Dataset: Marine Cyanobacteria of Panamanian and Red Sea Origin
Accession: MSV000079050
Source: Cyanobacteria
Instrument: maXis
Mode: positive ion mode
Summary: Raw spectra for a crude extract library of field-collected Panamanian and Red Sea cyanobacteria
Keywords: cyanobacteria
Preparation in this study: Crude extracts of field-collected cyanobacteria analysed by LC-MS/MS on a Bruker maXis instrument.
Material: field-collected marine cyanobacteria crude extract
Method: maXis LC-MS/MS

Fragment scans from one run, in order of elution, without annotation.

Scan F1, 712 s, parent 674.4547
109.1017|5 / 133.0872|8 / 151.0823|5 / 164.1053|6 / 199.0928|5 / 219.0586|7 / 221.0848|8 / 224.0984|9 / 230.1163|8 / 237.0724|11 / 239.0909|5 / 279.0865|5 / 279.1584|7 / 294.1327|33 / 295.1360|10 / 335.2204|27 / 336.2210|5 / 362.2436|7 / 391.2825|12 / 417.2886|8 / 421.2540|36 / 422.2662|11 / 453.2271|5 / 456.3006|5 / 477.3188|8 / 478.3276|5 / 479.2268|5 / 518.2607|6 / 535.2634|5 / 535.3210|6 / 671.3364|6 / 671.4791|8 / 672.4606|12 / 672.5338|14 / 672.6187|5 / 674.4590|100

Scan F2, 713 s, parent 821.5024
129.8298|6 / 184.0757|9 / 203.1039|8 / 219.1805|6 / 243.0926|7 / 249.1644|7 / 257.0841|6 / 313.2728|8 / 315.1028|9 / 383.1651|9 / 497.3075|25 / 498.3163|6 / 505.3443|6 / 517.2712|14 / 518.2803|10 / 535.2755|6 / 545.3181|6 / 549.2542|8 / 550.2543|7 / 569.3325|10 / 598.3669|13 / 623.4095|6 / 627.3647|8 / 638.3961|13 / 639.4250|6 / 667.4048|10 / 679.4289|8 / 683.4000|7 / 707.4422|6 / 709.9324|6 / 710.4784|6 / 757.4786|8 / 818.5067|14 / 819.5158|10 / 819.5997|7 / 821.5135|100

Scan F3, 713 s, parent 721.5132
102.8584|7 / 125.1167|7 / 135.0780|7 / 146.1177|6 / 179.1081|7 / 211.0888|10 / 237.2152|7 / 247.1862|5 / 347.1565|6 / 475.2635|7 / 533.3778|6 / 534.3863|7 / 537.2870|5 / 550.3641|7 / 551.2747|8 / 575.4008|5 / 589.3173|7 / 592.3940|6 / 607.3274|7 / 608.3458|11 / 609.3776|5 / 675.0322|7 / 685.4183|5 / 704.6062|9 / 717.5495|5 / 718.4445|10 / 718.5229|7 / 718.7670|7 / 718.9856|8 / 719.3859|6 / 719.4670|59 / 719.6197|7 / 721.5178|100

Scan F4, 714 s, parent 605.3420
133.0983|10 / 135.0965|8 / 173.1333|6 / 191.1367|5 / 205.0842|10 / 223.1407|10 / 276.1560|8 / 296.1648|9 / 313.2753|6 / 322.1633|28 / 323.1679|7 / 324.2476|5 / 325.1677|11 / 421.2312|6 / 421.2580|7 / 433.2652|7 / 434.2853|6 / 447.2186|6 / 448.2522|6 / 462.2505|8 / 472.4199|8 / 493.2672|8 / 522.3874|9 / 534.2607|15 / 535.2653|17 / 546.4036|8 / 576.3054|9 / 577.3367|8 / 578.3465|6 / 588.5139|6 / 602.3863|6 / 602.4285|6 / 602.5318|7 / 603.3356|6 / 603.4141|11 / 605.3488|100

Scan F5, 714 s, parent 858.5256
149.0586|22 / 163.1126|11 / 205.1164|6 / 219.1729|15 / 267.1222|11 / 332.1853|6 / 378.1997|5 / 415.1747|80 / 416.1800|40 / 417.1849|6 / 471.2367|67 / 472.2409|24 / 527.2977|100 / 528.3026|27 / 563.2270|21 / 564.2294|10 / 581.2319|15 / 583.3613|11 / 619.2878|15 / 637.2962|30 / 638.3000|11 / 675.3530|19 / 693.3634|59 / 694.3652|28 / 695.3654|9 / 731.4142|29 / 732.4139|12 / 740.4941|10 / 749.4238|64 / 750.4332|25 / 787.4771|7 / 800.5256|14 / 801.5284|10 / 855.5676|8 / 855.6143|6 / 858.5264|19

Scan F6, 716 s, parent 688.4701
113.1339|3 / 161.0943|5 / 177.0907|8 / 178.0901|3 / 187.0753|8 / 205.0843|28 / 206.0897|6 / 207.1024|5 / 215.0689|4 / 223.0941|16 / 233.0815|21 / 234.0842|4 / 251.0914|100 / 252.0951|11 / 269.1020|14 / 308.1483|5 / 325.1650|16 / 326.1656|4 / 327.1686|4 / 407.1666|4 / 437.2935|4 / 459.2714|4 / 464.2244|4 / 497.3066|8 / 519.2921|19 / 520.2907|3 / 575.3417|5 / 579.3159|7 / 580.3138|4 / 609.4341|5 / 610.4418|4 / 631.4227|16 / 632.4189|6 / 633.4319|4 / 686.4570|12 / 688.4750|35

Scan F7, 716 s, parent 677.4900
70.0593|5 / 80.0508|5 / 169.0898|3 / 171.0612|3 / 208.1361|4 / 221.0779|4 / 221.1275|4 / 237.0753|4 / 251.1231|5 / 264.2628|4 / 279.1472|6 / 284.1257|5 / 287.1483|4 / 295.1338|4 / 322.2056|5 / 357.7233|5 / 391.2757|8 / 398.2747|4 / 417.2938|6 / 421.2516|6 / 477.3122|3 / 504.2259|4 / 510.8486|5 / 519.3526|6 / 528.6902|5 / 533.3802|5 / 535.2723|4 / 575.2561|4 / 593.2822|5 / 594.2782|5 / 606.3792|5 / 658.6428|6 / 674.4599|29 / 675.4634|20 / 675.5433|5 / 677.4944|100

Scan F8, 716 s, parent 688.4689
177.0872|6 / 187.0751|8 / 189.0909|6 / 205.0872|32 / 206.0872|5 / 207.1021|5 / 207.1358|3 / 223.0960|9 / 224.1011|4 / 233.0797|26 / 234.0852|3 / 251.0926|100 / 252.0950|12 / 269.1013|23 / 270.1077|4 / 307.1526|5 / 317.1718|4 / 325.1641|15 / 326.1685|4 / 407.1671|8 / 437.2867|6 / 459.2711|5 / 463.2353|4 / 464.2249|4 / 519.2931|17 / 520.2952|6 / 576.3564|7 / 577.3559|7 / 579.3130|9 / 628.4518|6 / 629.4620|6 / 631.4174|32 / 632.4202|5 / 686.4572|12 / 686.5496|4 / 688.4750|44

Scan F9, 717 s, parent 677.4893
57.0240|5 / 137.0594|4 / 150.0911|4 / 207.1460|4 / 230.1182|6 / 237.0727|6 / 242.1139|4 / 245.1375|5 / 248.1332|4 / 250.1481|5 / 251.1337|4 / 262.1410|5 / 265.2725|5 / 267.1461|6 / 293.1717|5 / 294.1357|6 / 294.1781|9 / 300.2866|5 / 305.1762|4 / 335.2201|7 / 392.2842|4 / 417.3013|7 / 421.2572|4 / 422.2539|4 / 478.2822|5 / 492.2849|4 / 502.3006|4 / 507.3577|4 / 521.8624|5 / 588.3912|5 / 607.8317|4 / 670.3688|4 / 674.4637|29 / 675.3966|5 / 675.4600|25 / 677.4957|100

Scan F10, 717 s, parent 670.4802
177.0888|9 / 182.0800|9 / 205.0872|62 / 206.0939|11 / 210.0774|14 / 215.0729|13 / 223.0962|22 / 233.0792|19 / 248.1251|11 / 251.0928|74 / 252.0963|15 / 266.1425|10 / 269.1018|57 / 270.1005|11 / 276.1199|10 / 294.1326|20 / 309.1524|16 / 311.1043|15 / 325.1653|100 / 326.1683|23 / 350.2029|15 / 367.1772|16 / 381.2272|22 / 382.2214|21 / 391.2758|9 / 421.2551|11 / 437.2872|22 / 456.2970|16 / 478.3264|10 / 497.3056|17 / 515.3314|10 / 540.3521|12 / 610.4654|13 / 611.4686|17 / 668.5032|13 / 668.5553|11

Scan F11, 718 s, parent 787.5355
118.1244|12 / 122.0951|25 / 137.1083|8 / 169.1211|8 / 184.0716|10 / 187.1142|8 / 191.1430|8 / 219.1011|8 / 277.1636|6 / 278.1569|6 / 310.0961|7 / 313.2726|10 / 315.1962|11 / 333.1012|6 / 351.1065|9 / 461.2334|6 / 497.3119|8 / 498.3049|12 / 526.7441|8 / 535.2789|7 / 545.3535|10 / 547.4103|8 / 593.4070|7 / 607.4893|10 / 675.4180|10 / 676.4222|10 / 705.5667|12 / 711.4600|8 / 727.5194|22 / 728.5217|18 / 768.3141|7 / 783.7026|10 / 784.4187|10 / 785.4876|8 / 785.5444|9 / 787.5394|100

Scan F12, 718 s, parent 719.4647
121.0613|7 / 185.0448|4 / 218.1190|5 / 249.0721|4 / 259.2061|8 / 272.2543|5 / 288.1227|4 / 322.2164|5 / 334.2023|4 / 351.1068|6 / 359.2523|5 / 461.2437|7 / 481.2538|6 / 495.2184|11 / 520.3414|5 / 533.2594|4 / 534.2703|6 / 538.5034|7 / 541.3235|4 / 549.3358|5 / 561.4402|6 / 589.3319|5 / 607.3428|18 / 608.3452|14 / 632.9038|4 / 659.4564|5 / 659.5535|5 / 673.5637|4 / 685.6376|4 / 688.8600|5 / 715.5155|5 / 716.5506|6 / 716.6334|7 / 717.0219|4 / 717.5406|5 / 719.4709|100

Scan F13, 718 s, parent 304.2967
151.1508|8 / 212.2400|13 / 228.0248|10 / 302.1491|9 / 304.2978|100

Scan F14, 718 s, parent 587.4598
121.1029|27 / 123.1160|28 / 128.1201|29 / 137.0586|36 / 138.0647|29 / 139.1582|30 / 155.0636|49 / 156.0762|94 / 165.0573|70 / 193.0502|81 / 199.0976|49 / 204.1655|30 / 211.0594|100 / 215.0953|49 / 229.2006|28 / 265.1215|30 / 267.1168|34 / 273.1446|31 / 285.1334|50 / 307.1136|34 / 309.2419|33 / 335.2190|31 / 337.1648|37 / 375.3208|28 / 391.2838|37 / 417.2452|31 / 419.2401|54 / 441.3217|34 / 463.2959|67 / 479.2503|62 / 503.3360|27 / 531.3584|29 / 567.4805|33 / 570.4636|46 / 574.4886|33 / 585.5063|44

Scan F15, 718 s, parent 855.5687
146.1183|21 / 159.0766|16 / 163.1143|19 / 286.1710|13 / 296.1651|16 / 310.7077|13 / 312.1621|13 / 314.1764|21 / 332.1827|22 / 333.1679|14 / 354.1701|16 / 359.2259|13 / 360.1809|26 / 369.2187|27 / 378.1908|17 / 387.2216|22 / 388.2413|16 / 415.1756|16 / 416.2166|14 / 458.1905|12 / 471.2358|31 / 527.2974|28 / 563.2238|14 / 563.2624|16 / 606.4002|13 / 628.3697|13 / 693.3538|19 / 749.4201|31 / 791.5643|17 / 792.5886|13 / 795.5452|22 / 798.5079|16 / 800.5418|25 / 801.5325|14 / 851.6078|15 / 855.5679|100

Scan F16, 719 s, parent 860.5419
163.1103|7 / 205.1218|7 / 219.1678|11 / 285.1460|8 / 314.1713|26 / 315.1773|12 / 321.1321|7 / 323.1846|7 / 330.1744|10 / 360.1811|19 / 365.1982|7 / 378.1870|15 / 379.1932|9 / 403.2674|7 / 415.1719|22 / 471.2389|22 / 527.3008|12 / 528.3044|7 / 529.3138|10 / 574.2503|7 / 619.2878|7 / 637.3005|8 / 676.3509|8 / 689.4033|10 / 693.3606|17 / 694.3643|12 / 749.4260|17 / 750.4288|14 / 751.4308|8 / 798.5350|7 / 800.5283|12 / 801.5208|15 / 802.5248|9 / 858.5320|28 / 858.6930|14 / 860.5477|100

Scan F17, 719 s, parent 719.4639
221.0809|3 / 237.1113|5 / 244.1731|5 / 264.2725|4 / 265.2705|4 / 295.1881|3 / 325.0876|4 / 326.0813|3 / 350.2547|5 / 461.3755|4 / 477.2069|5 / 478.2089|6 / 533.2795|6 / 537.2900|4 / 540.8273|5 / 549.3397|5 / 549.4271|5 / 584.3073|5 / 590.4197|3 / 607.3472|25 / 608.3149|3 / 608.3517|5 / 609.3542|3 / 611.3868|5 / 630.3307|4 / 633.8999|4 / 646.4071|8 / 661.4594|6 / 715.4584|3 / 715.5385|5 / 716.5471|6 / 717.4537|6 / 717.5131|3 / 719.4690|100

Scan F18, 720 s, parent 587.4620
101.8745|33 / 110.1040|39 / 151.0763|52 / 165.0561|95 / 175.1564|35 / 177.1625|34 / 180.0701|51 / 187.1496|34 / 197.0807|100 / 198.0815|46 / 203.1806|38 / 205.1072|34 / 211.0616|63 / 225.0766|86 / 226.0815|90 / 272.1231|48 / 272.1482|34 / 281.1362|65 / 282.1400|41 / 311.2525|39 / 332.6853|38 / 335.2232|69 / 335.2576|49 / 411.8233|36 / 412.2752|70 / 413.2816|85 / 441.3199|48 / 442.1979|39 / 479.2608|40 / 500.2180|34 / 531.3665|93 / 569.4459|51 / 584.5391|39 / 585.4703|42 / 585.8984|34 / 587.4622|94

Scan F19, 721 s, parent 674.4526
45.0512|6 / 151.0718|6 / 195.9213|8 / 208.1326|5 / 210.0741|9 / 217.1187|6 / 231.1172|5 / 233.1231|6 / 237.1107|19 / 238.1130|5 / 250.1410|16 / 253.0941|5 / 294.1361|10 / 307.1942|6 / 325.1507|8 / 326.1710|9 / 327.1812|5 / 335.2216|5 / 337.1318|5 / 361.2290|10 / 363.1230|6 / 364.1697|6 / 377.0646|6 / 421.2527|18 / 498.3166|7 / 502.3022|6 / 519.3657|10 / 562.3335|5 / 574.2991|5 / 605.4029|5 / 611.4725|11 / 612.4745|7 / 663.4414|7 / 672.3614|6 / 672.4523|13 / 674.4597|100

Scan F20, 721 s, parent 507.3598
193.0525|7 / 224.0987|7 / 339.1959|6 / 463.2567|4 / 464.2859|7 / 488.3920|7 / 504.3193|5 / 505.3513|22 / 507.3647|100

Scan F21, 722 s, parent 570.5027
107.0823|6 / 109.1025|6 / 110.0587|8 / 114.0547|10 / 115.0522|7 / 121.0613|6 / 137.1339|6 / 149.8723|7 / 166.0905|7 / 193.7724|8 / 195.0591|6 / 209.0481|6 / 237.2736|6 / 250.2484|7 / 256.2640|8 / 261.2164|7 / 278.2469|16 / 280.2652|6 / 293.1063|7 / 296.2596|78 / 297.2625|14 / 314.2675|20 / 332.2841|8 / 343.7418|7 / 352.3310|6 / 370.2878|9 / 520.4956|7 / 532.4810|7 / 534.4858|33 / 535.4835|14 / 552.4965|56 / 553.5035|24 / 554.5123|8 / 558.8043|6 / 568.4963|14 / 570.5066|100

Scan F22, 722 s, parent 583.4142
105.0647|3 / 133.0649|5 / 151.0745|34 / 152.0793|3 / 154.0844|3 / 161.0594|17 / 162.0649|4 / 179.0701|38 / 180.0748|7 / 189.0550|8 / 197.0814|13 / 198.0800|4 / 207.0641|37 / 208.0665|7 / 211.0513|3 / 225.0755|100 / 226.0783|15 / 227.0833|5 / 243.0864|4 / 259.2058|5 / 281.1388|27 / 282.1404|10 / 299.1478|30 / 300.1544|5 / 311.2551|4 / 333.2348|4 / 337.2029|13 / 355.2100|6 / 411.2739|38 / 412.2792|14 / 413.2838|3 / 467.3367|16 / 468.3395|6 / 523.3989|4 / 564.5085|3 / 581.3737|3

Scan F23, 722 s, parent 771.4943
130.9404|8 / 242.1557|6 / 252.1401|6 / 260.1601|8 / 269.1066|7 / 270.1524|6 / 286.1415|10 / 288.1638|31 / 295.1196|7 / 306.1656|14 / 313.2752|8 / 315.2065|6 / 316.1534|6 / 317.2236|8 / 332.1498|14 / 333.1454|6 / 334.1649|27 / 335.1688|6 / 352.1761|12 / 421.2583|13 / 430.2977|8 / 495.2887|19 / 517.2783|14 / 518.2775|10 / 543.3465|6 / 572.4011|6 / 600.3591|8 / 602.3656|12 / 605.3985|7 / 654.4601|9 / 712.4681|8 / 713.4812|8 / 714.4898|41 / 715.4797|13 / 769.5316|40 / 771.5018|100

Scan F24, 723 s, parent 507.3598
228.2395|5 / 260.2419|5 / 285.1291|7 / 488.4493|4 / 492.4622|4 / 505.3539|8 / 505.4510|9 / 507.3658|100

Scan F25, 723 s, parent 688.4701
177.0928|4 / 187.0736|4 / 205.0858|12 / 216.1390|4 / 223.0963|5 / 233.0817|15 / 234.1484|8 / 244.1333|7 / 251.0921|55 / 252.0958|7 / 262.1434|9 / 269.1027|13 / 272.1307|3 / 280.1535|4 / 290.1393|7 / 305.1681|4 / 308.1505|12 / 309.1530|4 / 325.1638|4 / 404.2059|6 / 459.2701|3 / 464.2284|3 / 516.3307|19 / 517.3323|4 / 519.2894|3 / 574.3354|5 / 576.3482|8 / 577.3593|4 / 579.3146|3 / 628.4551|22 / 629.4598|8 / 630.4615|4 / 631.4188|9 / 632.4383|4 / 686.4584|13 / 688.4749|100

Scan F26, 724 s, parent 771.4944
107.0746|5 / 146.1168|7 / 242.1560|9 / 244.1763|6 / 260.1627|7 / 286.1423|6 / 288.1590|8 / 313.2747|7 / 314.1425|7 / 315.2101|6 / 316.1519|6 / 333.1572|6 / 334.1649|12 / 351.2476|6 / 352.1781|6 / 353.1750|5 / 421.2556|10 / 430.2905|10 / 495.2921|13 / 496.2948|6 / 517.2787|21 / 518.2766|7 / 589.4799|7 / 602.3582|9 / 605.3992|8 / 654.4666|10 / 658.4264|5 / 660.3787|6 / 712.4608|11 / 714.4951|14 / 715.4961|13 / 768.5352|7 / 768.6500|6 / 769.5295|29 / 769.6246|7 / 771.5032|100

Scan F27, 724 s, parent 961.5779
313.2750|7 / 314.2728|4 / 325.2115|4 / 352.1992|5 / 353.1902|5 / 370.1884|5 / 371.2048|7 / 383.2728|4 / 398.1898|5 / 399.1961|4 / 416.2071|8 / 434.2281|5 / 490.2836|4 / 516.3071|4 / 537.2766|4 / 605.4149|5 / 627.1724|5 / 659.3624|8 / 660.3687|10 / 669.1715|11 / 671.1694|7 / 687.1771|11 / 688.1813|5 / 689.1937|4 / 705.3590|9 / 705.4761|5 / 787.4487|4 / 839.5731|6 / 898.5648|4 / 899.6016|16 / 900.5910|5 / 958.5855|55 / 958.6841|8 / 959.6021|37 / 959.7470|6 / 961.5888|100

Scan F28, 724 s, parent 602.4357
133.0651|7 / 151.0738|6 / 161.0592|22 / 162.0638|3 / 163.0762|5 / 179.0705|26 / 189.0545|11 / 197.0813|5 / 207.0653|42 / 208.0692|8 / 225.0758|100 / 226.0794|10 / 281.1400|9 / 299.1483|8 / 310.2752|4 / 321.1289|11 / 381.1524|5 / 411.2747|19 / 412.2780|4 / 433.2568|29 / 434.2610|5 / 489.3200|4 / 493.2771|18 / 494.2808|4 / 523.3980|5 / 524.4020|4 / 545.3807|26 / 546.3834|10 / 600.4220|6 / 600.5212|4 / 602.4377|15

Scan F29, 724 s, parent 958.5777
122.0955|8 / 149.0942|11 / 158.1273|8 / 262.1990|8 / 285.2191|9 / 313.2719|19 / 325.2079|9 / 352.1940|8 / 359.2614|13 / 370.2007|11 / 380.1952|12 / 406.1923|8 / 416.2046|25 / 533.3098|8 / 605.4081|10 / 606.4054|10 / 615.5038|16 / 616.5052|9 / 627.8933|8 / 642.8110|8 / 648.9370|9 / 650.4121|8 / 659.3678|30 / 660.3815|13 / 672.8179|8 / 705.3522|15 / 745.5556|8 / 838.5443|8 / 839.5598|18 / 898.5665|22 / 899.5891|14 / 900.5944|12 / 922.0626|8 / 943.1133|8 / 956.6163|17 / 958.5860|100

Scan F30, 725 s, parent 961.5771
164.1384|10 / 352.1900|7 / 371.1970|6 / 390.2313|7 / 398.1906|7 / 405.1394|5 / 416.2090|13 / 434.2144|11 / 476.2249|7 / 533.3522|9 / 548.7433|6 / 563.2428|6 / 565.3499|7 / 605.4095|10 / 637.1262|8 / 659.3633|29 / 669.1744|12 / 670.1720|7 / 671.0763|5 / 671.1757|10 / 687.1788|10 / 688.1679|6 / 705.3340|8 / 706.3931|7 / 790.4720|6 / 838.5381|7 / 878.6230|6 / 898.5644|21 / 899.5955|8 / 900.6024|14 / 957.6284|7 / 958.5851|85 / 958.7499|8 / 959.1725|6 / 959.6035|68 / 961.5893|100

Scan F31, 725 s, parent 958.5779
267.2148|8 / 295.7619|7 / 306.1989|11 / 313.2728|23 / 330.2381|7 / 353.1964|8 / 370.2039|11 / 371.2009|9 / 380.1844|15 / 398.1948|8 / 416.2122|22 / 417.2154|12 / 434.2260|8 / 456.2946|7 / 476.2320|6 / 494.2268|7 / 497.3157|6 / 533.3311|8 / 537.4664|6 / 549.2509|12 / 605.3995|7 / 606.3875|9 / 659.3564|14 / 660.3593|10 / 705.3381|9 / 778.5380|8 / 838.5474|9 / 839.5746|11 / 877.6256|9 / 898.5588|15 / 899.5858|19 / 900.6013|13 / 942.6078|8 / 955.6303|17 / 956.6133|9 / 958.5853|100

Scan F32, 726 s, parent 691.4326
151.0748|5 / 161.0947|4 / 177.0902|6 / 187.0773|5 / 189.0892|7 / 205.0861|30 / 206.0874|4 / 215.0689|4 / 223.0959|6 / 233.0816|35 / 234.0846|6 / 235.0944|4 / 244.1330|4 / 251.0925|100 / 252.0940|26 / 262.1440|10 / 269.1021|5 / 308.1487|9 / 319.1862|5 / 404.2026|4 / 459.2675|7 / 516.3279|10 / 517.3338|7 / 519.2918|17 / 520.2910|4 / 520.3191|5 / 576.3517|7 / 577.3523|5 / 628.4528|11 / 629.4562|12 / 631.4178|14 / 632.4246|6 / 632.4506|7 / 688.4744|80 / 689.4767|43 / 691.4391|99

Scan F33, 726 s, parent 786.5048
122.0958|5 / 254.1559|8 / 273.1484|4 / 277.1527|3 / 282.1468|8 / 291.1242|4 / 300.1586|14 / 301.1635|4 / 305.1476|3 / 310.1500|5 / 311.2269|3 / 318.1676|14 / 319.1783|3 / 328.1581|5 / 329.1529|3 / 344.1849|3 / 346.1644|21 / 347.1695|6 / 348.1725|4 / 364.1790|7 / 417.2726|3 / 442.2223|4 / 531.2905|3 / 554.3450|4 / 555.3486|4 / 614.3624|7 / 615.3841|5 / 666.4683|6 / 674.3927|3 / 705.5472|4 / 706.5479|6 / 726.4933|19 / 727.5145|14 / 728.5162|9 / 784.4243|4 / 786.5132|100

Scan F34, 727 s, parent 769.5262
137.0967|13 / 150.0883|13 / 237.1205|8 / 270.1506|9 / 277.1031|10 / 286.1478|13 / 305.1437|10 / 306.1717|8 / 311.2595|10 / 315.2092|8 / 316.1585|12 / 317.2250|14 / 323.1619|10 / 332.1486|10 / 334.1631|8 / 343.1999|10 / 345.6990|8 / 371.1995|10 / 374.2285|11 / 389.1961|7 / 421.2611|25 / 422.2631|10 / 430.2996|10 / 477.3192|8 / 478.3163|12 / 486.3534|9 / 589.4821|11 / 600.3559|9 / 705.5554|11 / 706.5432|8 / 712.4843|11 / 714.5039|15 / 765.5620|10 / 766.6201|8 / 767.5231|9 / 769.5370|100

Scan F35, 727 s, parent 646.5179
67.9988|13 / 114.0560|19 / 130.0505|11 / 137.0920|11 / 184.1051|9 / 192.0268|11 / 197.1897|8 / 216.1380|17 / 221.9306|11 / 222.2180|18 / 232.1439|9 / 240.2316|14 / 250.2080|11 / 256.2180|8 / 292.2272|14 / 309.6885|11 / 311.2228|47 / 312.2201|17 / 318.2806|8 / 364.0857|9 / 390.2516|10 / 391.2524|8 / 476.3060|12 / 535.2774|9 / 569.4186|11 / 592.4872|10 / 628.5111|25 / 632.5295|8 / 638.8640|11 / 643.4610|9 / 643.5093|8 / 644.3815|8 / 644.4422|15 / 644.4791|11 / 644.5474|11 / 646.5250|100

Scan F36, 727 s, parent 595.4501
112.0766|6 / 190.1250|17 / 192.1387|9 / 207.0632|11 / 218.1125|10 / 220.0934|9 / 225.0777|10 / 236.1389|9 / 264.1217|30 / 282.1346|8 / 296.2561|9 / 299.1512|7 / 299.1779|9 / 313.1974|10 / 334.2383|8 / 336.1865|8 / 338.1951|22 / 340.3543|8 / 358.1676|9 / 394.2600|8 / 406.3528|6 / 411.2729|16 / 442.3361|6 / 449.3015|6 / 450.3233|6 / 467.3239|8 / 488.3007|7 / 506.3728|7 / 579.1173|6 / 580.4486|7 / 582.5180|15 / 585.6688|6 / 592.3706|7 / 592.5161|10 / 593.5684|9 / 595.4578|100

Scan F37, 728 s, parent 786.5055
227.1476|2 / 254.1550|6 / 255.1544|2 / 272.1675|7 / 273.1490|2 / 282.1481|7 / 283.1519|2 / 291.1581|2 / 300.1605|15 / 301.1629|5 / 318.1686|18 / 319.1730|3 / 323.1570|2 / 328.1514|11 / 329.1577|3 / 346.1647|41 / 347.1662|10 / 364.1756|9 / 420.2326|4 / 442.2199|4 / 502.2365|2 / 531.2875|3 / 554.3458|5 / 593.4081|4 / 614.3660|10 / 615.3748|5 / 666.4664|8 / 667.4717|4 / 674.3892|8 / 675.3977|2 / 705.5342|3 / 726.4905|19 / 727.5063|15 / 728.5027|3 / 728.5228|4 / 786.5126|100

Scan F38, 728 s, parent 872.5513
280.1673|3 / 298.1784|3 / 303.1655|2 / 308.1639|3 / 326.1737|10 / 327.1798|2 / 328.1869|2 / 336.1532|3 / 344.1806|4 / 354.1687|3 / 372.1799|13 / 373.1772|2 / 390.1906|11 / 391.1959|4 / 464.2628|2 / 519.2364|2 / 533.2534|21 / 534.2570|6 / 535.2628|3 / 592.2673|35 / 593.2737|60 / 594.2773|33 / 595.2805|6 / 596.2823|3 / 640.3805|5 / 700.4033|5 / 752.5081|3 / 760.4182|3 / 812.5222|11 / 813.5380|8 / 814.5505|4 / 815.5393|2 / 869.5816|4 / 870.5932|2 / 872.5552|100

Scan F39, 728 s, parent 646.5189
72.9467|10 / 95.0859|12 / 105.0728|10 / 109.1003|11 / 126.0528|15 / 161.1248|13 / 188.1465|9 / 197.1943|14 / 220.1000|10 / 223.0991|15 / 264.2704|12 / 274.2101|10 / 275.2038|12 / 276.2049|11 / 292.2327|11 / 300.2908|10 / 310.2337|13 / 311.2234|64 / 312.2235|19 / 325.7098|11 / 328.2480|17 / 346.2593|11 / 358.8223|10 / 390.2452|16 / 391.2485|12 / 413.2877|13 / 502.2541|9 / 568.4358|10 / 610.4988|13 / 628.5193|17 / 643.4285|10 / 643.4797|11 / 644.4479|13 / 644.4995|12 / 644.5406|15 / 646.5227|100

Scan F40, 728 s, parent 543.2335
94.9425|5 / 253.1736|5 / 264.2638|7 / 283.2613|5 / 441.2011|12 / 441.9549|4 / 454.2120|4 / 455.2162|5 / 456.2286|36 / 457.2336|10 / 468.2060|4 / 469.2021|3 / 483.2154|6 / 492.4840|3 / 503.2132|3 / 504.4584|4 / 506.7391|4 / 511.2154|8 / 516.2496|7 / 522.4901|4 / 523.4769|3 / 525.5092|4 / 540.3415|3 / 540.4014|5 / 540.5389|8 / 541.2744|10 / 541.4133|11 / 541.5508|3 / 543.2390|100
